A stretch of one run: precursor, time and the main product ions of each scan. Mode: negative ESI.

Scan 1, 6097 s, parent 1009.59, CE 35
295.16;4.2 | 311.28;3.6 | 313.37;22.6 | 379.10;2.1 | 397.15;27.7 | 415.31;15.0 | 575.57;2.2 | 659.31;3.2 | 677.29;12.2 | 693.22;53.7 | 711.42;9.9 | 971.25;9.6 | 972.84;23.9 | 973.50;100.0

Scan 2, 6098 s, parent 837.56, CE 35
419.71;24.6 | 453.48;24.1 | 491.19;19.8 | 519.23;21.4 | 558.43;14.8 | 624.75;12.8 | 690.06;27.7 | 751.52;100.0 | 757.63;17.7 | 778.21;11.2 | 789.68;6.5 | 793.69;18.5 | 794.72;33.0 | 800.47;10.7 | 802.46;25.3 | 803.07;28.3 | 819.94;41.5 | 820.82;14.8 | 821.42;11.4

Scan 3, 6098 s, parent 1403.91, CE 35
677.12;59.7 | 692.89;35.5 | 875.89;67.8 | 972.41;88.8 | 1276.99;100.0

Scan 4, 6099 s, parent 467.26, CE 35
194.92;2.9 | 405.38;9.4 | 407.49;2.7 | 421.40;2.4 | 423.49;8.8 | 431.50;5.2 | 448.24;3.6 | 449.33;100.0 | 450.29;24.3 | 452.38;2.3

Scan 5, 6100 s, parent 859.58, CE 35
279.32;27.6 | 281.36;94.2 | 287.18;11.5 | 289.41;17.9 | 293.42;24.5 | 297.15;27.5 | 305.35;10.6 | 330.35;33.4 | 356.94;14.7 | 391.08;37.4 | 417.22;63.5 | 457.42;18.6 | 533.20;34.9 | 565.50;26.6 | 569.31;15.5 | 577.73;41.1 | 579.39;100.0 | 597.50;86.3 | 621.66;21.9 | 732.01;54.6 | 739.21;13.9 | 748.66;32.1 | 776.54;18.5 | 797.11;15.3 | 798.02;78.7 | 800.26;58.3 | 801.40;94.7 | 805.23;9.0 | 813.77;39.7 | 815.06;55.2 | 815.82;29.3 | 822.60;7.4 | 841.58;17.2 | 844.35;51.7

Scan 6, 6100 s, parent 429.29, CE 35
169.10;14.2 | 196.09;9.3 | 218.02;13.5 | 219.19;17.7 | 231.25;14.2 | 255.40;55.7 | 256.34;24.1 | 281.02;24.0 | 293.35;53.8 | 325.58;13.5 | 326.29;21.0 | 328.05;13.3 | 340.38;13.3 | 341.63;16.1 | 342.61;26.8 | 343.60;26.9 | 344.57;12.8 | 354.45;17.0 | 359.08;12.8 | 367.28;23.3 | 369.61;80.0 | 370.76;19.0 | 383.41;12.8 | 385.56;11.2 | 386.38;24.6 | 387.63;34.8 | 392.50;38.6 | 393.37;26.6 | 394.30;47.1 | 410.93;100.0 | 411.72;9.0 | 412.41;79.0 | 413.22;21.3 | 414.24;44.0

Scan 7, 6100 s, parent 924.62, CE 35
408.79;3.9 | 409.41;3.9 | 429.13;26.2 | 435.25;2.1 | 480.34;100.0 | 535.38;8.2 | 594.07;24.5 | 594.72;10.9 | 750.27;10.0 | 860.82;2.2 | 865.75;4.1

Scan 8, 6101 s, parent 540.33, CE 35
480.30;100.0

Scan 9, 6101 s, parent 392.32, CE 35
129.96;100.0 | 348.41;11.4

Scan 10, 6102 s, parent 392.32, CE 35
130.04;100.0 | 348.43;14.8

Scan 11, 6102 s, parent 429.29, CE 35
144.04;13.5 | 144.93;13.1 | 159.05;9.6 | 163.71;8.3 | 168.84;60.2 | 175.95;9.6 | 178.51;43.5 | 179.96;17.7 | 207.03;8.8 | 227.04;13.0 | 255.68;5.4 | 275.30;6.7 | 281.08;70.3 | 300.27;9.5 | 306.13;7.6 | 313.50;45.8 | 318.06;15.5 | 325.76;19.7 | 327.43;10.7 | 334.67;23.8 | 342.22;18.3 | 350.62;13.1 | 357.39;18.3 | 358.08;23.1 | 369.14;15.6 | 373.51;11.9 | 385.40;24.0 | 386.31;14.7 | 387.68;13.7 | 394.22;7.2 | 396.51;7.8 | 402.28;19.6 | 411.52;44.6 | 412.29;100.0 | 414.19;52.5 | 415.17;5.4

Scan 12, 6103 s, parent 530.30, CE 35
480.31;100.0

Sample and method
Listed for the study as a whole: food metagenome, blank sample
MS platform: LTQ-FT (Thermo Fisher Scientific)
Sample: food: Bread; organism: food metagenome
Data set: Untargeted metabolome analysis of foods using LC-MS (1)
